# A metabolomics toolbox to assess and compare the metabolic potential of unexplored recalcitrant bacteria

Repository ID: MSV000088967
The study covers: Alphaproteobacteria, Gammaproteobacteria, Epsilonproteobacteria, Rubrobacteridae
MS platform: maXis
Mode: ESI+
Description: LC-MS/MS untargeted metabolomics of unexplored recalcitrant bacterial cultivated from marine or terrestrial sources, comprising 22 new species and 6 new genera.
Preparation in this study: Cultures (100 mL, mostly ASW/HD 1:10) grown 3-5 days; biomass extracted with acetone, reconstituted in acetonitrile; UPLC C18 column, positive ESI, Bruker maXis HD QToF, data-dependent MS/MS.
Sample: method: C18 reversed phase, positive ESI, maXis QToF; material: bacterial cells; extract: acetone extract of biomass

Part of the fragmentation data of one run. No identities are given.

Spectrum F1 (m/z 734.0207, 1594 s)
large, over 25%: 309.2778 | medium, 5 to 25%: 310.2817; 734.0200 | small, up to 5%: 69.0695; 81.0695; 311.2842; 265.2510; 83.0846; 97.1012; 121.1006; 271.1509; 95.0851; 349.1827; 287.1457

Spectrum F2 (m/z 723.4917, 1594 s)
large, over 25%: 723.4908 | small, up to 5%: 309.2770; 283.2628; 721.4929

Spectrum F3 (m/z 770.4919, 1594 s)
large, over 25%: 736.4998; 737.0010; 737.5023 | medium, 5 to 25%: 738.0040 | small, up to 5%: 738.5058

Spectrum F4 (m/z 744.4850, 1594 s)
large, over 25%: 744.4865 | small, up to 5%: 309.2758; 714.4852

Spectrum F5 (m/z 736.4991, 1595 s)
large, over 25%: 736.4988 | medium, 5 to 25%: 309.2780 | small, up to 5%: 310.2816

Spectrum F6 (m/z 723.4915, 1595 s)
large, over 25%: 723.4912 | small, up to 5%: 309.2786; 283.2621

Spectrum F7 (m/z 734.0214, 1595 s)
large, over 25%: 309.2778 | medium, 5 to 25%: 310.2810; 734.0225 | small, up to 5%: 731.4808; 95.0851; 311.2844; 731.9767; 271.1492; 69.0695; 97.1010; 349.1824; 81.0698; 265.2514; 83.0850; 393.2079; 315.1752; 93.0698

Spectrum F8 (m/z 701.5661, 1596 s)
large, over 25%: 701.5663 | medium, 5 to 25%: 631.4651; 632.4679 | small, up to 5%: 226.9493

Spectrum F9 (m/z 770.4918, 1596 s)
large, over 25%: 736.4991; 737.0007; 737.5023 | medium, 5 to 25%: 738.0039 | small, up to 5%: 738.5054

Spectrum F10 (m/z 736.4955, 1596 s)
large, over 25%: 736.4979 | medium, 5 to 25%: 309.2776 | small, up to 5%: 310.2816

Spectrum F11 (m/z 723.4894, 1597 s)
large, over 25%: 723.4916 | small, up to 5%: 309.2780; 283.2616; 721.4954; 310.2808

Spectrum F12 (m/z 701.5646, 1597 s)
large, over 25%: 701.5659 | medium, 5 to 25%: 631.4645 | small, up to 5%: 632.4681; 226.9521; 233.0751

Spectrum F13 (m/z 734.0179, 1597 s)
large, over 25%: 309.2781 | medium, 5 to 25%: 310.2816; 734.0224 | small, up to 5%: 69.0696; 731.9795; 95.0854; 67.0536; 271.1512; 93.0695; 83.0849; 731.4788; 81.0694; 311.2849; 732.4828; 699.4626; 393.2095

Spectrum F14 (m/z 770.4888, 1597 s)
large, over 25%: 736.4991; 737.0009; 737.5028 | medium, 5 to 25%: 738.0035 | small, up to 5%: 738.5052; 632.4688

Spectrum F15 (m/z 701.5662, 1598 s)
large, over 25%: 701.5651 | small, up to 5%: 631.4648; 632.4675; 633.4702

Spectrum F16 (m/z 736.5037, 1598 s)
large, over 25%: 736.4988 | medium, 5 to 25%: 309.2779 | small, up to 5%: 310.2812

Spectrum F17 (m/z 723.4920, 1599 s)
large, over 25%: 723.4916 | small, up to 5%: 283.2625; 309.2777

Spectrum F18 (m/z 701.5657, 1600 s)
large, over 25%: 701.5656 | small, up to 5%: 631.4642; 632.4675; 233.0745

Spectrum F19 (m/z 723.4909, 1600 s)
large, over 25%: 723.4917 | small, up to 5%: 283.2622; 309.2780; 284.2668

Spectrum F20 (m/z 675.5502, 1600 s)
large, over 25%: 675.5511 | small, up to 5%: 265.9621

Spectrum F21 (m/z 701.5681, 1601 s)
large, over 25%: 701.5662 | small, up to 5%: 631.4665; 632.4662

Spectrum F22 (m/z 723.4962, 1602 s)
large, over 25%: 723.4910 | small, up to 5%: 283.2629; 309.2773

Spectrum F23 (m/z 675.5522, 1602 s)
large, over 25%: 675.5514

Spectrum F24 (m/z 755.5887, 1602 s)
large, over 25%: 755.5867 | medium, 5 to 25%: 723.4903; 723.9923 | small, up to 5%: 724.4959; 459.3202

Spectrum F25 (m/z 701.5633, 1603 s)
large, over 25%: 701.5652 | small, up to 5%: 631.4635

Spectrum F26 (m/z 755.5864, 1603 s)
large, over 25%: 755.5875 | medium, 5 to 25%: 723.4920 | small, up to 5%: 723.9918; 459.3188; 309.2761

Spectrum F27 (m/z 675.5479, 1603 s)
large, over 25%: 675.5512

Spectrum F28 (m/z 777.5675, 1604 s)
large, over 25%: 777.5693 | medium, 5 to 25%: 481.2985 | small, up to 5%: 104.0079

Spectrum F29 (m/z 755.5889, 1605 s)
large, over 25%: 755.5882 | small, up to 5%: 309.2784; 723.4894; 459.3198; 723.9955; 151.0474; 310.2808; 738.5614

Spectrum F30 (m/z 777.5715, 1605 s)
large, over 25%: 777.5699 | medium, 5 to 25%: 481.3004 | small, up to 5%: 191.0389; 62.9810; 482.3036; 174.0138; 104.0084; 173.0299

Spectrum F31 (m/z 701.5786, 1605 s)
large, over 25%: 701.5672 | small, up to 5%: 701.4788

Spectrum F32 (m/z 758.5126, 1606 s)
large, over 25%: 758.5133; 756.5915 | small, up to 5%: 309.2782; 755.5886; 310.2821; 723.4954; 151.0478; 756.0327; 724.4948

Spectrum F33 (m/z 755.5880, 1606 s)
large, over 25%: 755.5889 | medium, 5 to 25%: 309.2783 | small, up to 5%: 459.3179; 310.2813; 723.4902; 123.0521; 151.0482; 738.5618

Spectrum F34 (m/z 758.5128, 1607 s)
large, over 25%: 758.5126 | medium, 5 to 25%: 756.5908 | small, up to 5%: 309.2777; 755.5889; 310.2817

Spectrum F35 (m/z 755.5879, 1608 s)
large, over 25%: 755.5886 | medium, 5 to 25%: 309.2783 | small, up to 5%: 310.2818; 459.3203; 151.0477; 738.5607; 152.0315

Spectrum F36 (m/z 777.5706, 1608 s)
large, over 25%: 777.5701 | medium, 5 to 25%: 191.0393; 481.2990; 174.0132 | small, up to 5%: 104.0078; 173.0299; 62.9813

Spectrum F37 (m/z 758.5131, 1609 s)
large, over 25%: 758.5126 | medium, 5 to 25%: 756.5910; 309.2780 | small, up to 5%: 310.2818; 755.5871; 756.5361; 756.0366

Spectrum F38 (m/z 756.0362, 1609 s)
large, over 25%: 309.2784 | medium, 5 to 25%: 310.2814; 756.0339 | small, up to 5%: 459.3176; 69.0694; 271.1509; 169.0584; 123.0527; 152.0309; 81.0694; 97.1014; 151.0477; 95.0854

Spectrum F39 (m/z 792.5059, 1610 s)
large, over 25%: 758.5124; 759.0141; 759.5143 | medium, 5 to 25%: 760.0173 | small, up to 5%: 760.5168

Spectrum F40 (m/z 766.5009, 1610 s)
large, over 25%: 766.4999 | small, up to 5%: 764.5223

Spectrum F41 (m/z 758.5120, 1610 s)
large, over 25%: 758.5128 | medium, 5 to 25%: 309.2780; 756.5914 | small, up to 5%: 310.2810; 755.5886; 756.5341

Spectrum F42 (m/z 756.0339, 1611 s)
large, over 25%: 309.2784 | medium, 5 to 25%: 310.2806; 756.0349; 69.0696 | small, up to 5%: 81.0696; 271.1501; 151.0473; 123.0523; 67.0539; 83.0850; 95.0856; 152.0309; 459.3156; 753.9992; 318.2526; 311.2840

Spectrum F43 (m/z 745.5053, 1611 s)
large, over 25%: 745.5047 | small, up to 5%: 309.2777; 283.2632

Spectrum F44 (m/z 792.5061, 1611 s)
large, over 25%: 758.5126; 759.0148; 759.5161 | medium, 5 to 25%: 760.0168 | small, up to 5%: 760.5190

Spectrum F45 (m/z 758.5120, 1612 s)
large, over 25%: 758.5126 | medium, 5 to 25%: 309.2783 | small, up to 5%: 756.5919; 310.2816; 756.5367

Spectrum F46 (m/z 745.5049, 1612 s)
large, over 25%: 745.5048 | small, up to 5%: 309.2779; 283.2644

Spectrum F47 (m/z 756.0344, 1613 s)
large, over 25%: 309.2785 | medium, 5 to 25%: 310.2819; 756.0354 | small, up to 5%: 83.0851; 81.0692; 95.0851; 753.4890; 271.1515; 753.9962; 123.0530; 69.0696; 151.0467; 109.1007; 93.0693; 79.0538; 311.2844; 353.3052; 265.2527

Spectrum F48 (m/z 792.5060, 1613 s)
large, over 25%: 758.5139; 759.0149; 759.5174 | medium, 5 to 25%: 760.0181 | small, up to 5%: 760.5170

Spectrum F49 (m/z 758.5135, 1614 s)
large, over 25%: 758.5123 | medium, 5 to 25%: 309.2783 | small, up to 5%: 310.2817; 756.5902; 756.5336

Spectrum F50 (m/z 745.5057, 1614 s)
large, over 25%: 745.5047 | small, up to 5%: 283.2621; 309.2785; 310.2816

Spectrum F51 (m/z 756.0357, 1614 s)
large, over 25%: 309.2785 | medium, 5 to 25%: 310.2819; 756.0364 | small, up to 5%: 753.9948; 754.4946; 69.0697; 753.4938; 95.0851; 271.1508; 83.0857; 81.0697; 97.1008; 311.2850; 67.0538; 437.2345; 639.4445; 376.2948
